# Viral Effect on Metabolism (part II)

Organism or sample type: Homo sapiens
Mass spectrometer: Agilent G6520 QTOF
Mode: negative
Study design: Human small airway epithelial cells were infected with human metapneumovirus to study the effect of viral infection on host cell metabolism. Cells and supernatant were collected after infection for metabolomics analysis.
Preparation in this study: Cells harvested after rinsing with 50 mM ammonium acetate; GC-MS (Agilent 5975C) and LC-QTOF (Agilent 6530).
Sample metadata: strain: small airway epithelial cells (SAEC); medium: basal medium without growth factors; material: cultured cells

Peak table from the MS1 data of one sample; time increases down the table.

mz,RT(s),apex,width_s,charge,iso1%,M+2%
435.287,1429,1.4e3,9,-,-,-
176.979,1429,1.3e3,23,-,-,-
440.871,1430,2.6e3,269,-,-,-
271.079,1431,1.2e3,31,-,-,-
578.815,1431,1.1e3,33,-,-,-
599.374,1431,1.1e3,11,-,-,-
196.909,1435,1.3e3,11,-,-,-
167.025,1435,1.2e3,23,-,-,-
434.970,1436,1.6e3,233,-,-,-
473.844,1436,1.1e3,210,-,-,-
380.901,1437,1.6e3,90,-,-,-
216.921,1437,1.2e3,43,-,-,-
461.289,1437,1.2e3,17,-,-,-
456.831,1438,1.8e3,200,-,-,-
297.028,1438,1.3e3,83,-,-,-
202.052,1438,1.1e3,6,-,-,-
288.912,1439,2.0e3,29,-,-,-
260.920,1439,1.3e3,30,-,-,-
195.033,1439,1.3e3,74,-,-,-
518.848,1440,1.7e3,212,1,44,-
578.811,1440,1.1e3,10,-,-,-
414.872,1442,2.4e3,205,-,-,-
435.286,1442,1.6e3,26,-,-,-
364.888,1442,1.2e3,75,-,-,-
380.902,1444,1.4e3,164,-,-,-
276.222,1444,1.1e3,48,-,-,-
254.022,1444,1.1e3,60,-,-,-
155.061,1447,1.2e3,233,-,-,-
297.030,1447,1.1e3,19,-,-,-
196.994,1448,1.8e3,122,-,-,-
198.958,1448,1.2e3,7,-,-,-
204.913,1448,1.2e3,91,-,-,-
288.910,1449,1.7e3,12,-,-,-
578.814,1449,1.2e3,86,-,-,-
188.939,1449,1.2e3,12,-,-,-
205.053,1449,1.1e3,90,-,-,-
395.867,1450,2.2e3,152,-,-,-
132.996,1450,1.2e3,80,-,-,-
461.288,1452,1.1e3,31,-,-,-
116.998,1453,1.5e3,19,-,-,-
263.042,1453,1.2e3,9,-,-,-
450.308,1453,1.0e3,12,-,-,-
249.024,1454,2.3e3,38,-,-,-
253.216,1454,1.8e3,18,-,-,-
337.235,1454,1.6e3,41,-,-,-
254.908,1454,1.5e3,9,-,-,-
281.247,1454,1.4e3,8,-,-,-
940.004,1454,1.2e3,9,-,-,-
500.838,1454,1.1e3,141,-,-,-
325.183,1454,1.1e3,9,-,-,-
275.105,1455,1.6e3,142,-,-,-
255.025,1455,1.3e3,54,-,-,-
227.201,1455,1.3e3,102,-,-,-
1062.018,1455,1.1e3,217,-,-,-
176.978,1456,1.3e3,27,-,-,-
423.277,1456,1.2e3,17,-,-,-
254.906,1457,1.8e3,147,-,-,-
198.954,1458,1.5e3,29,-,-,-
391.248,1458,1.1e3,27,-,-,-
450.314,1459,1.2e3,67,-,-,-
254.957,1459,1.1e3,40,-,-,-
476.839,1461,1.3e3,115,-,-,-
325.025,1462,1.2e3,10,-,-,-
241.218,1462,1.1e3,5,-,-,-
248.972,1463,1.4e3,186,-,-,-
275.107,1463,1.2e3,10,-,-,-
312.900,1465,1.4e3,101,-,-,-
253.070,1471,2.4e3,87,-,-,-
176.975,1472,1.2e3,17,-,-,-
215.035,1473,1.2e3,102,-,-,-
198.955,1475,1.5e3,41,-,-,-
155.060,1475,1.3e3,5,-,-,-
255.022,1476,1.5e3,43,-,-,-
188.939,1477,1.1e3,34,-,-,-
271.079,1478,1.5e3,89,-,-,-
338.896,1479,3.3e3,246,-,-,-
288.911,1479,2.1e3,115,-,-,-
98.952,1479,1.9e3,293,-,-,-
609.351,1479,1.4e3,116,-,-,-
591.336,1479,1.2e3,159,-,-,-
345.016,1480,1.3e3,6,1,30,-
391.247,1480,1.1e3,81,-,-,-
356.994,1482,2.4e3,229,-,-,-
168.962,1483,1.5e3,7,-,-,-
345.013,1485,2.0e3,89,-,-,-
176.980,1485,1.5e3,33,-,-,-
475.841,1486,1.7e3,207,-,-,-
473.272,1486,1.2e3,11,-,-,-
261.126,1488,1.1e3,30,-,-,-
439.875,1489,1.3e3,162,-,-,-
263.038,1490,1.6e3,55,-,-,-
202.054,1491,1.2e3,83,-,-,-
171.138,1491,1.1e3,82,-,-,-
418.254,1492,1.1e3,27,-,-,-
307.016,1492,1.1e3,41,-,-,-
435.283,1494,1.6e3,68,-,-,-
116.074,1494,1.1e3,27,-,-,-
312.900,1495,1.4e3,26,-,-,-
448.986,1495,1.2e3,154,-,-,-
476.328,1496,1.3e3,10,-,-,-
339.029,1496,1.2e3,18,-,-,-
297.025,1496,1.2e3,28,-,-,-
259.921,1497,2.2e3,273,-,-,-
337.234,1497,1.2e3,73,-,-,-
318.887,1498,1.5e3,156,-,-,-
195.034,1498,1.2e3,15,-,-,-
780.028,1498,1.2e3,381,-,-,-
196.994,1499,1.6e3,11,-,-,-
216.919,1500,1.2e3,100,-,-,-
286.050,1500,1.1e3,13,-,-,-
450.312,1503,1.3e3,45,-,-,-
196.905,1504,1.4e3,6,-,-,-
1062.018,1504,1.3e3,107,-,-,-
116.999,1507,1.1e3,13,-,-,-
430.834,1508,1.2e3,91,-,-,-
253.069,1509,2.2e3,25,-,-,-
198.956,1510,1.6e3,56,-,-,-
461.291,1510,1.2e3,20,-,-,-
371.868,1511,1.2e3,43,-,-,-
188.940,1511,1.2e3,10,-,-,-
196.996,1512,1.6e3,10,-,-,-
609.351,1513,1.4e3,36,-,-,-
195.032,1515,1.2e3,8,-,-,-
254.956,1516,1.1e3,32,-,-,-
196.906,1519,1.9e3,7,-,-,-
176.976,1522,1.1e3,33,-,-,-
234.923,1525,3.5e3,220,-,-,-
196.905,1526,1.3e3,6,-,-,-
227.201,1526,1.1e3,29,-,-,-
297.029,1527,1.2e3,39,-,-,-
339.030,1527,1.1e3,4,-,-,-
94.981,1528,1.2e3,110,-,-,-
253.071,1530,2.3e3,22,-,-,-
476.331,1530,1.5e3,30,-,-,-
354.853,1530,1.2e3,28,-,-,-
435.278,1532,1.4e3,11,-,-,-
461.288,1532,1.2e3,34,-,-,-
116.999,1532,1.2e3,11,-,-,-
205.053,1532,1.2e3,13,-,-,-
293.891,1534,2.7e3,204,-,-,-
249.026,1534,2.4e3,71,-,-,-
248.971,1534,1.6e3,29,-,-,-
476.843,1535,1.0e3,13,-,-,-
412.824,1536,1.6e3,204,-,-,-
196.931,1537,1.1e3,41,-,-,-
609.355,1538,1.2e3,12,-,-,-
318.888,1539,1.4e3,61,-,-,-
271.079,1541,1.3e3,30,-,-,-
195.035,1541,1.3e3,31,-,-,-
397.864,1542,2.6e3,228,-,-,-
255.024,1542,1.6e3,56,-,-,-
439.875,1542,1.1e3,42,-,-,-
395.865,1545,1.9e3,19,-,-,-
534.807,1545,1.8e3,202,1,51,41
364.888,1545,1.4e3,144,-,-,-
176.930,1546,2.7e3,379,-,-,-
196.904,1546,1.7e3,26,-,-,-
352.857,1547,2.8e3,205,-,-,-
311.903,1548,1.1e3,9,-,-,-
195.939,1549,1.1e3,28,-,-,-
390.964,1552,1.1e3,111,-,-,-
448.266,1554,1.2e3,141,-,-,-
253.069,1555,2.6e3,67,-,-,-
263.039,1555,1.4e3,49,-,-,-
370.868,1556,2.8e3,203,-,-,-
463.286,1556,1.1e3,22,-,-,-
137.936,1557,2.1e3,226,-,-,-
116.999,1558,1.3e3,20,-,-,-
270.936,1559,1.1e3,12,-,-,-
439.875,1559,1.1e3,52,-,-,-
476.839,1560,1.3e3,57,-,-,-
423.273,1560,1.0e3,46,1,37,-
192.903,1562,2.6e3,343,-,-,-
395.868,1563,1.8e3,48,-,-,-
196.907,1563,1.7e3,6,-,-,-
435.284,1564,1.6e3,39,-,-,-
215.037,1564,1.1e3,15,-,-,-
339.031,1565,1.1e3,38,-,-,-
260.919,1566,1.7e3,137,-,-,-
307.015,1566,1.1e3,59,-,-,-
234.049,1566,1.1e3,27,-,-,-
249.024,1567,2.7e3,16,1,18,-
274.881,1568,2.6e3,218,-,-,-
198.955,1568,1.3e3,13,-,-,-
196.904,1570,1.4e3,7,-,-,-
390.963,1570,1.1e3,55,-,-,-
311.901,1571,1.4e3,145,-,-,-
204.913,1571,1.3e3,25,-,-,-
114.926,1571,1.3e3,45,-,-,-
210.919,1572,3.3e3,20,-,-,-
215.032,1572,1.1e3,5,-,-,-
257.925,1573,2.9e3,320,-,-,-
195.035,1573,1.3e3,30,-,-,-
294.890,1575,2.3e3,159,-,-,-
288.910,1577,2.0e3,28,-,-,-
339.029,1577,1.2e3,18,-,-,-
176.980,1577,1.1e3,8,-,-,-
287.045,1578,1.2e3,14,-,-,-
196.909,1579,1.5e3,4,-,-,-
354.856,1579,1.2e3,60,-,-,-
